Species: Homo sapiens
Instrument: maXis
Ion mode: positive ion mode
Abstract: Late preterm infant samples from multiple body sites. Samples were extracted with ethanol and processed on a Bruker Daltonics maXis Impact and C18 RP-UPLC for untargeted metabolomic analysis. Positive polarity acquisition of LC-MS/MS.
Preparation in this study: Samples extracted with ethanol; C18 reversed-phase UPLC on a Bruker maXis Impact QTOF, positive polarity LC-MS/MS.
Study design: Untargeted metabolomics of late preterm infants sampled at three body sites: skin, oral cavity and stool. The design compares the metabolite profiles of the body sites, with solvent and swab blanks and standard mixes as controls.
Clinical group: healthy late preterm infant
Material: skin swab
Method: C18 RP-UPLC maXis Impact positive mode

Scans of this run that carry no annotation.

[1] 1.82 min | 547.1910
++++ (> 50 %): [337.1035]
+++ (15–50 %): [233.0794, 338.1072]
+ (≤ 4 %): [234.0801, 337.0175, 339.1078]

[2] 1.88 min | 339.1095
++++ (> 50 %): [337.1031]
+++ (15–50 %): [163.0762]
++ (4–15 %): [105.0323, 181.0475, 215.0247]

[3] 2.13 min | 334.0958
++++ (> 50 %): [149.0588]
+++ (15–50 %): [105.0331]
++ (4–15 %): [150.0623]
+ (≤ 4 %): [106.0350, 197.0109, 215.0179, 285.0622]

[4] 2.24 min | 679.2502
++++ (> 50 %): [337.1039, 365.1353]
+++ (15–50 %): [366.1360]
++ (4–15 %): [338.1080]
+ (≤ 4 %): [367.1370]

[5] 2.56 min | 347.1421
++++ (> 50 %): [153.0539, 185.0802, 211.0743]
+++ (15–50 %): [154.0611]
++ (4–15 %): [170.0573, 212.0795, 225.0907, 251.1073, 257.0978, 275.1069]

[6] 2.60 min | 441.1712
++++ (> 50 %): [441.1736]
+++ (15–50 %): [233.0795]
++ (4–15 %): [185.0452, 204.0739]

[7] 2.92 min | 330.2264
++++ (> 50 %): [149.0592]
+++ (15–50 %): [105.0320]
++ (4–15 %): [116.1064, 123.1155, 150.0594]
+ (≤ 4 %): [104.9935, 106.0368, 107.0480, 137.0593, 211.0737]

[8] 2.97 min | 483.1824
++++ (> 50 %): [483.1825]
++ (4–15 %): [137.0603, 285.1189, 481.2247, 481.2601]
+ (≤ 4 %): [271.1011, 297.1105, 307.1073, 309.1259, 387.1398]

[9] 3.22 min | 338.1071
++++ (> 50 %): [338.1060]
+++ (15–50 %): [215.0235]

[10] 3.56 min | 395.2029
++++ (> 50 %): [395.2033]
+++ (15–50 %): [167.0712, 393.1893]
++ (4–15 %): [211.0917, 245.0673, 263.0811]
+ (≤ 4 %): [168.0745, 247.1035, 375.1739, 377.1976]

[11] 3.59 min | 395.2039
++++ (> 50 %): [395.2039]
+++ (15–50 %): [393.1896]
++ (4–15 %): [167.0699, 211.0918, 245.0664, 263.0834]
+ (≤ 4 %): [123.0415, 151.0416, 219.1038]

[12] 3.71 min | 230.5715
++++ (> 50 %): [105.0333, 149.0588, 215.0224]
+++ (15–50 %): [179.0011, 197.0125]
++ (4–15 %): [95.0487, 106.0355, 150.0641, 160.9916, 163.0269]

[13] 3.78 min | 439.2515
++++ (> 50 %): [233.0782]
+++ (15–50 %): [133.0856, 437.2496]
++ (4–15 %): [105.0327, 149.0529, 181.0504, 301.0978, 437.2130]
+ (≤ 4 %): [265.0719, 436.2399]

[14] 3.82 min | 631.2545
++++ (> 50 %): [181.0494]
+++ (15–50 %): [343.1024]
++ (4–15 %): [182.0525, 199.0596, 217.1220, 235.1317, 253.1441, 321.1660, 325.0894, 333.1195]

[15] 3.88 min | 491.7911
++++ (> 50 %): [89.0586, 133.0863, 144.0773]
+++ (15–50 %): [105.0355, 149.0629, 177.1113, 221.1361, 301.0915, 385.0568, 489.2612]

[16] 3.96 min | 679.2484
++++ (> 50 %): [337.1043, 365.1362]
+++ (15–50 %): [366.1385]
++ (4–15 %): [335.1829, 338.1086, 351.2119, 363.1717, 365.1880, 367.2114]
+ (≤ 4 %): [181.0496]

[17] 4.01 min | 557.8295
++++ (> 50 %): [89.0597, 133.0858, 177.1120, 277.0961]
+++ (15–50 %): [102.0675, 144.0728, 151.0392, 259.0851, 555.1838, 556.1847]

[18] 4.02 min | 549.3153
++++ (> 50 %): [337.1050]
+++ (15–50 %): [233.0794, 338.1080]
++ (4–15 %): [339.1063]
+ (≤ 4 %): [89.0598, 133.0849, 177.1113, 181.0499, 234.0797, 547.2568]

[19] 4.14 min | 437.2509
++++ (> 50 %): [435.2339, 437.2498]
++ (4–15 %): [105.0375, 125.0940, 153.0913, 163.0760, 215.0230, 417.2239, 418.2248, 434.2204]

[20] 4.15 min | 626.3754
++++ (> 50 %): [623.0303]
+++ (15–50 %): [624.0347]
++ (4–15 %): [337.1043, 541.0082, 622.0319]
+ (≤ 4 %): [177.1124, 477.9886, 478.9937, 542.0039, 559.0169]

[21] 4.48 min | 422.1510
++++ (> 50 %): [422.1501]
+++ (15–50 %): [419.2394]
++ (4–15 %): [121.0993, 162.9779, 180.9856, 229.0687, 269.1760, 333.0895, 419.2022, 420.2393]

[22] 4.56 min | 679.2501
++++ (> 50 %): [337.1051, 365.1356]
+++ (15–50 %): [338.1054, 366.1382]
+ (≤ 4 %): [339.1148, 363.2059, 365.1969, 367.1405, 367.1720, 677.3389]

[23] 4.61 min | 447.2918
++++ (> 50 %): [447.2919]
++ (4–15 %): [123.0825, 125.0987, 151.1102, 189.1119, 197.0114, 227.1266, 251.1256, 413.2189, 445.2565]

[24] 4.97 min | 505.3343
++++ (> 50 %): [505.3340]
+++ (15–50 %): [503.2948]
++ (4–15 %): [135.0848, 149.0560, 163.1122, 191.1061, 227.1288, 245.1387, 283.1562]
+ (≤ 4 %): [181.1229]

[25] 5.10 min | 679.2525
++++ (> 50 %): [337.1052, 365.1355]
+++ (15–50 %): [366.1385]
++ (4–15 %): [338.1124]
+ (≤ 4 %): [227.1295, 339.1128, 363.1812, 367.1463, 367.1792, 677.3906]

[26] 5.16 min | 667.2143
++++ (> 50 %): [337.1048, 353.1003]
+++ (15–50 %): [354.1032]
++ (4–15 %): [338.1046]
+ (≤ 4 %): [335.1786, 337.2012, 353.1962, 353.2303, 355.1097, 622.0246]

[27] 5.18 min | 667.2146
++++ (> 50 %): [353.0991]
+++ (15–50 %): [337.1052, 354.1026]
++ (4–15 %): [338.1065, 351.2160, 355.1030]
+ (≤ 4 %): [335.1864, 353.2161, 622.0312, 665.3626]

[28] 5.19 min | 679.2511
++++ (> 50 %): [365.1373]
+++ (15–50 %): [337.1057, 366.1406]
++ (4–15 %): [338.1093, 353.1019, 367.1416]
+ (≤ 4 %): [349.1581, 351.2174, 387.2128, 677.3842]

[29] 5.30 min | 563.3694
++++ (> 50 %): [563.3685]
+++ (15–50 %): [561.3397]
++ (4–15 %): [189.1098, 227.1263, 560.3279]
+ (≤ 4 %): [105.0682, 125.0966, 171.1027, 373.1821, 397.2151]

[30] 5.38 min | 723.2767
++++ (> 50 %): [409.1623]
+++ (15–50 %): [337.1036, 410.1657]
++ (4–15 %): [411.1700]
+ (≤ 4 %): [184.0746, 333.2048, 335.1839, 335.2200, 337.2356, 338.1075]

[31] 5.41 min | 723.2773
++++ (> 50 %): [409.1630]
+++ (15–50 %): [410.1664]
++ (4–15 %): [337.1043]
+ (≤ 4 %): [335.2172, 336.2217, 337.2339, 338.1090, 411.1674, 720.3932]

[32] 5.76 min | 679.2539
++++ (> 50 %): [365.1375]
+++ (15–50 %): [337.1045, 366.1386]
++ (4–15 %): [338.1083, 367.2132, 677.3992, 677.4517]
+ (≤ 4 %): [335.2204, 363.1784, 677.3120]

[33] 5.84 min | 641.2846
++++ (> 50 %): [227.1274, 453.1812, 641.2854]
+++ (15–50 %): [245.0699, 263.0808, 454.1849, 471.1932, 472.1994]
++ (4–15 %): [228.1302, 337.1039]

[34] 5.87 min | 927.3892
++++ (> 50 %): [927.3871]
+++ (15–50 %): [867.3607]
++ (4–15 %): [747.3205, 807.3441, 808.3456, 868.3676]
+ (≤ 4 %): [365.2145, 366.2153, 687.2985, 869.3732]

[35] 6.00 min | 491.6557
++++ (> 50 %): [149.0599, 334.0972]
+++ (15–50 %): [105.0334, 475.1080]
++ (4–15 %): [215.0237, 285.0654, 335.0996, 371.0817, 389.0921, 476.1115]

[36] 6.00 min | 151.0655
++++ (> 50 %): [105.0349]
+++ (15–50 %): [77.0381, 95.0489, 106.0380, 149.0600]
+ (≤ 4 %): [78.0422, 96.0520, 107.0399]

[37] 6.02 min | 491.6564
++++ (> 50 %): [149.0598, 334.0970]
+++ (15–50 %): [105.0333, 475.1075]
++ (4–15 %): [215.0236, 285.0656, 335.0996, 371.0814, 389.0923, 476.1111]

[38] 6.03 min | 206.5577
++++ (> 50 %): [105.0352, 197.0143]
+++ (15–50 %): [95.0485, 150.9862, 160.9911, 179.0024]
++ (4–15 %): [106.0372, 198.0168]

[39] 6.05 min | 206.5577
++++ (> 50 %): [105.0330, 197.0119]
+++ (15–50 %): [179.0017]
++ (4–15 %): [77.0376, 95.0468, 106.0446, 117.0030, 150.9869, 160.9926, 168.9935]

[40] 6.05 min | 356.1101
++++ (> 50 %): [149.0599]
+++ (15–50 %): [105.0334, 119.0495, 215.0234]
++ (4–15 %): [197.0119, 285.0667, 311.0818]
+ (≤ 4 %): [150.0615, 179.0015, 267.0506]

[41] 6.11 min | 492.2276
++++ (> 50 %): [149.0598, 334.0968]
+++ (15–50 %): [105.0331, 475.1076]
++ (4–15 %): [215.0229, 285.0655, 335.1004, 371.0807, 389.0912, 476.1114]

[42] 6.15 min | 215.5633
++++ (> 50 %): [105.0343, 197.0130]
+++ (15–50 %): [95.0492, 160.9915, 179.0024]
++ (4–15 %): [77.0392, 165.9929, 180.0038, 198.0216]

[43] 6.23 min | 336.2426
++++ (> 50 %): [105.0342, 149.0596, 215.0246]
+++ (15–50 %): [179.0029, 197.0135, 203.1106, 247.0840, 267.0574, 285.0651, 334.2091]

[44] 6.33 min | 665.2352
++++ (> 50 %): [337.1051, 351.1212]
+++ (15–50 %): [352.1235]
++ (4–15 %): [338.1088, 369.1949, 371.2129]
+ (≤ 4 %): [247.0866, 335.2211, 337.2338, 373.2280]

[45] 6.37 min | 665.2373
++++ (> 50 %): [337.1060, 351.1216]
+++ (15–50 %): [338.1103, 352.1244]
++ (4–15 %): [371.2103]
+ (≤ 4 %): [337.2328, 339.1116, 353.1295, 389.2265, 663.4057]

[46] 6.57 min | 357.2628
++++ (> 50 %): [105.0336, 163.0758, 357.2625]
++ (4–15 %): [164.0795]
+ (≤ 4 %): [106.0378, 125.0976]

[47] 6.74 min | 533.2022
++++ (> 50 %): [105.0335, 163.0760, 362.1292, 399.1136, 503.1401]
+++ (15–50 %): [301.1105, 381.1030, 504.1422, 521.1493]
++ (4–15 %): [215.0243]

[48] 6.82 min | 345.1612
++++ (> 50 %): [105.0333, 163.0760]
++ (4–15 %): [106.0367, 164.0793]
+ (≤ 4 %): [95.0488, 165.0815]

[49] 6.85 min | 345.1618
++++ (> 50 %): [105.0335, 163.0761]
++ (4–15 %): [106.0368, 164.0795]
+ (≤ 4 %): [95.0488, 165.0813]

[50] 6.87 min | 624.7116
++++ (> 50 %): [622.0349]
+++ (15–50 %): [623.0375]
++ (4–15 %): [540.0113, 624.7046]
+ (≤ 4 %): [133.0862, 455.9919, 475.9984, 477.9949, 558.0214, 622.6977]

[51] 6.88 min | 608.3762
++++ (> 50 %): [605.4302]
+++ (15–50 %): [89.0598, 133.0877, 177.1146, 606.4336]
++ (4–15 %): [121.0668, 144.0785, 166.0924, 247.2086, 451.2336]

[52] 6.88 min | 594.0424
++++ (> 50 %): [133.0876, 144.0780, 177.1151, 247.2083, 407.2077, 451.2327]
+++ (15–50 %): [89.0593, 121.0653, 291.2354, 495.2663]

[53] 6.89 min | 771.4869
++++ (> 50 %): [771.4809]
++ (4–15 %): [89.0615, 133.0888, 177.1170, 247.2129, 291.2389, 768.4689, 768.9814, 769.4853]
+ (≤ 4 %): [166.0944]

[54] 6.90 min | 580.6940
++++ (> 50 %): [578.6821, 580.6868]
+++ (15–50 %): [133.0895, 579.0151]
++ (4–15 %): [89.0607, 121.0672, 177.1165, 247.2124, 407.2148, 451.2411]

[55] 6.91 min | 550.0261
++++ (> 50 %): [121.0668, 133.0887, 177.1171, 247.2128]
+++ (15–50 %): [89.0618, 166.0944, 407.2152, 451.2425, 495.2720, 547.3768]

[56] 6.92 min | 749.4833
++++ (> 50 %): [749.4768]
++ (4–15 %): [133.0907, 144.0823, 177.1192, 247.2147, 291.2438, 746.4697, 746.9712, 747.4771]
+ (≤ 4 %): [89.0624]

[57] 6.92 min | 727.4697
++++ (> 50 %): [727.4626]
++ (4–15 %): [133.0910, 177.1201, 247.2153, 724.4528, 724.9598]
+ (≤ 4 %): [89.0626, 144.0823, 291.2432, 725.4605]

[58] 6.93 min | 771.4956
++++ (> 50 %): [771.4907]
++ (4–15 %): [133.0909, 177.1187, 247.2157, 291.2428, 768.4795, 768.9900, 769.5021]
+ (≤ 4 %): [144.0819, 166.0968]

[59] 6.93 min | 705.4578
++++ (> 50 %): [365.1505, 705.4485]
+++ (15–50 %): [366.1542]
++ (4–15 %): [133.0909, 702.4402]
+ (≤ 4 %): [163.0814, 177.1195, 247.2155, 291.2430, 702.9449]

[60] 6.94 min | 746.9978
++++ (> 50 %): [133.0908, 177.1190, 247.2156, 291.2428]
+++ (15–50 %): [89.0624, 121.0702, 144.0817, 166.0957, 451.2473, 495.2758]
